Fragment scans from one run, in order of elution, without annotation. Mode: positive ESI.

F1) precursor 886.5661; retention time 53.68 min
>60%: 868.7740, 851.7611, 826.9088 | 25-60%: 770.6827, 841.8306, 869.8068, 662.4139, 668.6821, 472.3594, 699.6820, 325.6794, 485.3882, 593.7001, 828.7213, 629.4373, 509.6221, 842.8087, 706.6160, 830.6306 | 5-25%: 344.3461, 831.4062, 470.4214

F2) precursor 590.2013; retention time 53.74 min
>60%: 590.2002 | <5%: 291.2355, 310.3098, 553.8209, 114.1062, 436.0068, 187.8779, 213.9019, 472.6619, 281.9931, 104.9938, 362.7182, 157.1779, 219.8691, 338.8836

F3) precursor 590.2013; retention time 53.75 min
>60%: 573.5114, 572.5612 | 25-60%: 571.5939, 555.2242 | 5-25%: 534.3226, 516.3114, 542.2552, 306.3658, 305.3662, 530.5612, 518.5425, 517.5749, 447.4720, 307.3347, 325.3712, 454.4989, 560.4707, 310.3376, 327.3977, 193.1434, 470.9656, 581.2391

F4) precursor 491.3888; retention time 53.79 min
>60%: 473.4478 | 5-25%: 474.3395, 419.4938, 455.4717, 436.1694, 435.4243, 437.5080, 456.3885, 389.3222, 403.1372 | <5%: 449.4298, 165.1925, 239.2326, 347.4232, 446.4578, 285.1830, 434.3552, 183.1441, 310.2872, 309.2552, 375.4189

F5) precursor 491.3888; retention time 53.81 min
>60%: 473.4059 | 5-25%: 436.1742, 455.4052, 463.4208, 474.4458, 435.4779, 445.5370, 402.9702, 446.4117, 419.4373, 431.3020, 365.2592 | <5%: 253.2221, 456.4286, 337.2507, 225.0899, 349.3884, 263.1869, 427.3146, 395.3976

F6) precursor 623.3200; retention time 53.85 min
>60%: 623.3214 | 5-25%: 434.1602, 433.1570, 435.1628 | <5%: 147.1178, 377.0949, 378.0977, 244.9986, 148.1210, 189.1651, 239.0483, 321.0301, 296.1155, 295.1121, 566.2523, 190.1689, 379.1013, 510.1902

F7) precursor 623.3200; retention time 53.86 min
>60%: 417.1735, 623.3181 | 25-60%: 567.2803, 434.1663, 433.1728 | 5-25%: 566.2929, 510.2420, 511.2115, 361.0851, 435.1638, 377.0820, 336.1609, 378.0922 | <5%: 335.1554, 337.1785, 272.1587, 271.1722, 509.2660, 280.0915, 454.1363, 279.0779, 296.1024

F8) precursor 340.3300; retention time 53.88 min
>60%: 268.2419 | 25-60%: 267.2539, 285.2272, 286.2419 | 5-25%: 97.1163, 250.2128, 284.2717, 266.2962, 111.0811, 137.0619, 123.0800, 95.0824, 109.1487, 249.2172, 265.2598, 81.0969, 83.1074 | <5%: 151.0914, 138.0627, 248.2351, 125.1157, 124.1463

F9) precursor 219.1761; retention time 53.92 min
>60%: 140.9674 | 25-60%: 203.1523, 201.2325, 191.2029 | 5-25%: 149.1601, 177.1482, 135.0529, 155.0448, 95.0942 | <5%: 142.1038, 111.0897, 173.0959, 163.1976

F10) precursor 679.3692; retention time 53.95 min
>60%: 662.5227, 184.0951 | 25-60%: 661.6696, 597.9005, 267.0398, 339.7163, 371.3075, 555.4932, 373.2466, 185.0323, 507.4615 | 5-25%: 311.2765, 644.5470, 222.8308, 312.9957, 437.3842, 336.3716, 671.1334, 567.2224, 280.1572, 623.5916, 663.1229

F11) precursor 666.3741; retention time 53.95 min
>60%: 621.3149 | 25-60%: 509.1890 | 5-25%: 565.2518, 335.1797, 279.1165, 271.2075, 453.1257 | <5%: 433.1570, 223.0534

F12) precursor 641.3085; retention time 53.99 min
>60%: 624.2731 | 25-60%: 267.2215, 339.9886 | 5-25%: 623.3264

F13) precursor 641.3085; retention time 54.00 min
>60%: 624.1954 | 25-60%: 267.2338, 339.9995 | 5-25%: 622.9652 | <5%: 249.3098

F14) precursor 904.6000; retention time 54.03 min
>60%: 887.6066, 649.5877 | 25-60%: 604.6805, 374.3430, 367.2423, 869.7181, 885.2974, 607.9611, 605.8431, 845.9138, 591.4415, 868.7358, 808.7261 | 5-25%: 676.7695, 622.6409, 466.4765, 265.2692, 760.7330, 331.1345, 668.6954, 223.1832, 590.5587

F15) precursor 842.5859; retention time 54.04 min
>60%: 184.0748 | 5-25%: 509.1712, 624.3596, 311.2945, 713.0019, 383.2352, 292.2917, 195.0702, 225.1646, 673.3235, 782.2914, 631.3082 | <5%: 162.8213, 340.3854, 287.9003, 134.8544

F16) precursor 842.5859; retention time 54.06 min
>60%: 824.6024 | 25-60%: 624.4507, 783.5262, 825.5256, 184.0635, 782.5518 | 5-25%: 807.6736, 625.3842, 657.8577, 406.2988, 457.3302, 786.4525, 787.4811, 753.0206, 545.0930, 742.6934, 505.2542, 795.8573, 311.2568, 724.9141, 623.6459, 649.4714

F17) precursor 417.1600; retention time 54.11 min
>60%: 117.0109, 417.1619 | 25-60%: 361.0991, 147.0216 | 5-25%: 165.0323, 229.0041, 147.1178, 305.0357, 210.9933, 387.1514, 331.0885 | <5%: 159.0217, 215.0843

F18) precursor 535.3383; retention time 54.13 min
>60%: 423.2113 | 25-60%: 479.2740 | 5-25%: 367.1484

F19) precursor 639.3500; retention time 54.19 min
>60%: 583.2536 | 25-60%: 527.1906 | 5-25%: 433.1574, 582.2497, 331.1331, 526.1880, 377.0929, 387.1950, 395.0948, 394.0890 | <5%: 207.7628, 184.0649, 108.0943, 95.9793, 164.9142, 164.9070

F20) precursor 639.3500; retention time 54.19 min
>60%: 622.3835, 583.2748 | 5-25%: 582.1805, 433.2357, 621.4576 | <5%: 387.2476

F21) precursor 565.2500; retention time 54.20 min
>60%: 282.2811, 310.3125, 223.0534 | 25-60%: 509.1886, 279.1165, 271.2073, 565.2523, 453.1263, 215.1446, 327.3393 | 5-25%: 299.3078, 309.3285, 377.0935, 281.2973, 335.1799, 159.0812, 397.0620, 297.1266, 213.1654, 243.1758, 241.0643 | <5%: 193.0429

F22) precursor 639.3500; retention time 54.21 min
>60%: 622.2265, 583.2448 | 5-25%: 582.3170, 433.1040 | <5%: 620.8138, 387.2333, 584.0771

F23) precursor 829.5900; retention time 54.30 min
>60%: 219.1031 | 5-25%: 773.3760, 812.5663, 770.6050, 811.6361, 505.4448, 771.6306, 203.0915, 769.5548 | <5%: 219.8150, 671.5851, 695.6289, 643.7617, 728.5905, 184.1793

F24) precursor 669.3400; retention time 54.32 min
>60%: 624.3278, 652.2413 | 25-60%: 295.2343 | 5-25%: 623.3705, 339.9175, 651.1025, 613.2716 | <5%: 611.4399, 277.3280, 622.4446

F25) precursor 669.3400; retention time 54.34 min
>60%: 624.3515, 652.3125, 295.2505 | 25-60%: 340.0071, 651.4817 | 5-25%: 623.2819, 613.3660, 277.3190, 650.4016 | <5%: 606.4132

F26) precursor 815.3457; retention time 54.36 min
>60%: 194.9581 | 25-60%: 630.6337, 184.0063, 770.5055 | 5-25%: 552.5000, 797.5209, 629.7485, 596.4926, 755.8134, 771.6102, 686.3156, 673.5177, 674.6907, 219.1880, 756.8488, 759.5288, 185.0436, 597.4097, 780.6407 | <5%: 609.3775, 754.7367, 608.4077

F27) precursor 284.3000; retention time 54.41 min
>60%: 267.3029 | 25-60%: 249.2274 | 5-25%: 256.2817 | <5%: 158.1659, 242.2440, 186.2082, 166.9383, 228.2259, 114.1558

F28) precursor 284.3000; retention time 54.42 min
>60%: 249.2920 | 25-60%: 158.2046 | 5-25%: 266.3329, 256.3120, 214.2277, 185.1520, 172.1739, 74.0248, 222.9868, 123.1229, 241.2890, 212.2605, 213.1671 | <5%: 162.8572, 182.1829, 165.1914, 215.0555, 121.0218, 208.0995, 170.1924, 193.2324, 154.1564

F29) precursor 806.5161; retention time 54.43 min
>60%: 806.5136 | 25-60%: 184.0747 | 5-25%: 370.1767, 588.3455, 152.0078, 219.1759 | <5%: 241.1582

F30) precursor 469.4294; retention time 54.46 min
>60%: 413.0574 | 25-60%: 239.0484, 329.1737 | 5-25%: 141.0702, 227.0500, 231.1281, 374.0004, 112.0788, 185.1634, 395.1329, 151.1451, 90.9155, 91.0666, 217.0337

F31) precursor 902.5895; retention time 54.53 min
>60%: 884.7740, 885.8160, 708.8556 | 25-60%: 284.2044, 817.6720, 311.2443, 842.4937, 867.6261, 839.8641, 639.9476, 784.6945, 866.5769, 856.4679 | 5-25%: 550.0687, 704.7169, 743.7534, 575.5720, 640.8506, 864.2980, 857.7997, 577.6425, 676.7706

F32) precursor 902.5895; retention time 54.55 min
>60%: 884.7509, 842.5659, 885.5784 | 25-60%: 623.2635, 583.4117, 621.2690, 748.7844, 788.6038, 264.0945, 544.2416, 825.9792 | 5-25%: 509.5175, 886.6787, 790.4780, 669.2904, 227.1702, 894.5100, 816.6376, 704.4865, 515.3737, 346.3752, 592.2471

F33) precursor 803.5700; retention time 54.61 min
>60%: 219.0943, 220.1149 | 25-60%: 786.4891 | 5-25%: 221.0856, 785.6842, 730.4927, 203.0848, 729.4929 | <5%: 784.7395, 204.0777, 674.3938, 561.4162, 505.2592

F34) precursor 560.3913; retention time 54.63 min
>60%: 544.5610 | 25-60%: 526.5580 | 5-25%: 280.1816, 527.4761, 543.5220, 418.4567 | <5%: 432.5065, 282.2862, 509.6208

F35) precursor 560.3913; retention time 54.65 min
>60%: 544.5265 | 25-60%: 526.5458 | 5-25%: 543.6086, 280.2433, 527.5278, 432.4698 | <5%: 282.2814, 545.2888, 509.5903, 418.4678

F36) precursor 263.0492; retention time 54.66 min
>60%: 245.2063 | 5-25%: 165.2069, 123.1385, 163.1726, 135.1360, 149.1787, 151.1427 | <5%: 175.1844, 161.1378, 207.1514

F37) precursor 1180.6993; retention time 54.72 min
>60%: 577.4612, 1002.9496, 1162.5342, 1124.7107, 1044.8085, 1020.6914, 732.6337 | 25-60%: 936.9762, 679.5676, 463.4361, 1121.4609, 604.2686, 690.5085, 553.2751, 429.9652, 879.7410, 485.3346, 1145.2076, 1078.5686, 714.6124, 500.3749, 424.2005

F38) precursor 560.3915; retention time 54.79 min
>60%: 543.5013 | 25-60%: 526.4736, 525.4914 | 5-25%: 417.3987, 431.4081, 508.4694, 375.1661, 390.4089, 279.8789, 431.2239, 548.9355, 357.6845, 202.9790, 315.2678, 93.9665

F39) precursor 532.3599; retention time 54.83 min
>60%: 375.1750, 431.2378 | 25-60%: 487.3007 | 5-25%: 532.3593 | <5%: 319.1114

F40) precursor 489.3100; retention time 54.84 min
>60%: 377.1810, 376.1783 | 5-25%: 320.1147, 321.1175, 433.2438, 375.1761, 319.1109, 417.3765, 389.3778, 109.1018 | <5%: 367.1508, 95.0861, 123.1179, 432.2369, 137.1335, 195.0361

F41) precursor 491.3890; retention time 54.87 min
>60%: 436.0942, 473.4559 | 25-60%: 474.4126, 446.3935 | 5-25%: 419.3627, 435.3809, 434.5228, 281.3101, 401.3934, 433.3333, 407.3065, 418.1483, 455.4402, 437.1626, 451.3715, 403.1748, 380.1148 | <5%: 393.4775, 249.2400, 472.8099, 361.3247, 427.5057

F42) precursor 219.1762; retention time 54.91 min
>60%: 201.1317 | 25-60%: 140.9321, 203.1729 | 5-25%: 135.0951, 191.2426, 145.1694, 120.9578, 148.0461 | <5%: 149.0531, 202.0683, 158.8613

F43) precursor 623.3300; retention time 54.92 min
>60%: 434.1604 | 25-60%: 433.1573, 435.1628 | 5-25%: 147.1178, 378.0971, 244.9991, 377.0944, 148.1213, 416.1861, 296.1143, 321.0308 | <5%: 295.1118, 225.0693, 190.1688, 239.0485, 415.1828, 379.0999, 189.1646, 246.0031

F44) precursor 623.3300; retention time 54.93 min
>60%: 417.1593 | 25-60%: 567.2945 | 5-25%: 623.3300, 361.0743, 434.1618, 511.1945, 566.2482, 433.1705, 510.2145, 416.3361 | <5%: 435.1717, 337.1880

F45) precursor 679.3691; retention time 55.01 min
>60%: 661.7239, 184.0215 | 25-60%: 621.5219, 623.6178 | 5-25%: 255.1762, 662.6359, 310.1978, 670.6364, 423.4035, 513.2103, 431.3829, 523.3989, 559.3550, 435.5188, 389.4574, 668.3661, 305.1467, 421.4370, 339.3451, 591.4639, 373.3790, 238.1592

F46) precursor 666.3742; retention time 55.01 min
>60%: 621.3152 | 25-60%: 509.1893 | 5-25%: 565.2521, 335.1798, 279.1167, 453.1269, 271.2078 | <5%: 433.1574, 215.1449, 223.0535

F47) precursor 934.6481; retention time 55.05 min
>60%: 749.3433 | 25-60%: 731.4702 | 5-25%: 805.4065, 693.4281, 899.7178, 787.5698, 527.3308, 843.6016 | <5%: 748.2057, 637.2728, 675.4385, 917.6862, 639.6039

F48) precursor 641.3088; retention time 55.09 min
>60%: 624.2695 | 25-60%: 267.1839 | 5-25%: 339.9586, 623.6625, 622.9078, 585.3583, 434.2603, 584.4397, 249.2396 | <5%: 402.2316, 401.2776, 622.0794

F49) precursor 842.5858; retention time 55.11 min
>60%: 184.0747 | 25-60%: 624.3657 | 5-25%: 406.1966, 777.1703, 748.2237, 833.2213, 375.1585, 272.7494, 280.1089, 311.2955, 160.0449, 135.9235, 140.9256, 262.0005, 165.1744, 343.6755, 531.2338, 273.9967

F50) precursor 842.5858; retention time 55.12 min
>60%: 624.4493 | 25-60%: 625.5300 | 5-25%: 824.8855, 657.7059, 406.3339, 807.9299, 825.6572, 184.0668, 823.9417, 787.4495, 797.6481, 355.4222, 827.3049, 786.5985, 219.2103, 354.4155, 313.1339, 796.4734, 451.4125 | <5%: 782.6870, 784.7778, 756.9244

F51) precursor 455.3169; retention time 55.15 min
>60%: 116.9882, 199.0558 | 25-60%: 437.4069, 381.3559 | 5-25%: 315.2503, 329.2345, 383.3853, 399.1472, 99.0241 | <5%: 419.4438, 175.0535, 382.4295, 438.4246, 398.2213, 317.2799

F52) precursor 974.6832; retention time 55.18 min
>60%: 354.4031, 621.4218 | 5-25%: 355.2441, 915.8562 | <5%: 576.5935, 830.0532, 675.8048, 622.2611, 912.1084, 508.1910, 803.7094

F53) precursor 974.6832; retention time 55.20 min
>60%: 354.3381, 621.3918 | <5%: 402.4364, 838.5999, 563.5439, 785.5709, 956.7188, 889.5431

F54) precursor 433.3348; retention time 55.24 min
>60%: 289.1201, 275.0794, 141.0885 | 25-60%: 127.0574, 85.0980 | 5-25%: 307.1642, 293.1118, 99.1346, 149.0090, 415.4118, 377.1231, 321.0421 | <5%: 322.8886

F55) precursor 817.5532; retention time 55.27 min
>60%: 632.4006, 576.3160 | 25-60%: 688.3821, 772.5933, 219.1740 | 5-25%: 744.6462, 800.5844, 526.4060, 743.8783, 799.7877, 582.4396, 631.0770 | <5%: 782.3977, 676.7068, 554.4408, 470.3402, 758.6509, 761.5493, 195.0657, 184.0827, 220.1124, 660.5978

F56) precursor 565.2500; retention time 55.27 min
>60%: 299.3080, 327.3391, 282.2812, 310.3124, 565.2510 | 25-60%: 309.3287, 509.1889, 281.2975 | 5-25%: 271.2072, 279.1163, 335.1796, 215.1446, 453.1273, 223.0536, 219.1755, 159.0812, 220.1786, 377.0938 | <5%: 547.5622, 213.1650

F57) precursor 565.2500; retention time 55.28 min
>60%: 509.2024 | 25-60%: 309.3396, 281.2905 | 5-25%: 335.1727, 327.3463, 547.5634, 299.3460, 271.2191, 282.2242, 453.1580, 310.3015, 493.4566, 347.1509 | <5%: 279.0583, 346.2115, 241.1742, 215.1138

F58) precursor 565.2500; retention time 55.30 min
>60%: 509.2145 | 25-60%: 309.3396, 281.2739 | 5-25%: 335.1663, 327.2996, 547.5726, 299.2849, 282.2491, 271.1674, 310.3041, 347.1687, 346.2142, 453.1036, 493.5168, 279.1602 | <5%: 215.1696, 241.1796

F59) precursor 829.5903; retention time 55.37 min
>60%: 219.1119 | 25-60%: 811.5634 | 5-25%: 203.0903, 770.5914, 812.6091, 773.5179 | <5%: 769.5514

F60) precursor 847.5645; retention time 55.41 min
>60%: 770.4939, 552.3510 | 5-25%: 219.1033, 798.4282, 812.5135 | <5%: 524.2817, 580.4277

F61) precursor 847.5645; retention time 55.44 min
>60%: 770.5063, 552.3417 | 5-25%: 219.0838, 798.4734, 812.4956 | <5%: 580.2675, 524.2590, 468.1616

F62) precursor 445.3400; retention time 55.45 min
>60%: 139.0756, 307.1411, 429.0868, 141.0978 | 25-60%: 289.1058, 287.0887, 427.4135 | 5-25%: 83.0698, 305.1794, 99.0891, 389.3195, 149.0318, 409.4713, 341.1174 | <5%: 97.0885, 167.0813, 436.8123, 285.7162, 288.0910

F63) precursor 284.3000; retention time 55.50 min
>60%: 267.3204, 249.2753 | 25-60%: 266.3204 | 5-25%: 158.1051, 247.3081, 248.2402, 98.1046 | <5%: 152.1662, 157.1929, 200.2509, 97.1060, 268.2286, 143.1243, 151.0397, 165.1640

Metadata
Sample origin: Mus musculus
MS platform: LTQ Orbitrap Velos
Preparation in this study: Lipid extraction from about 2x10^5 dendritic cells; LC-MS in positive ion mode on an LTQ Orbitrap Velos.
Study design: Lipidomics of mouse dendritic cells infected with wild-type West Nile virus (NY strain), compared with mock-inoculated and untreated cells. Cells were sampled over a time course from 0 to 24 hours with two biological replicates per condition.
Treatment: mock inoculum
Method: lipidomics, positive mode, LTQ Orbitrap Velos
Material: dendritic cells
Time: 12 h
Dataset: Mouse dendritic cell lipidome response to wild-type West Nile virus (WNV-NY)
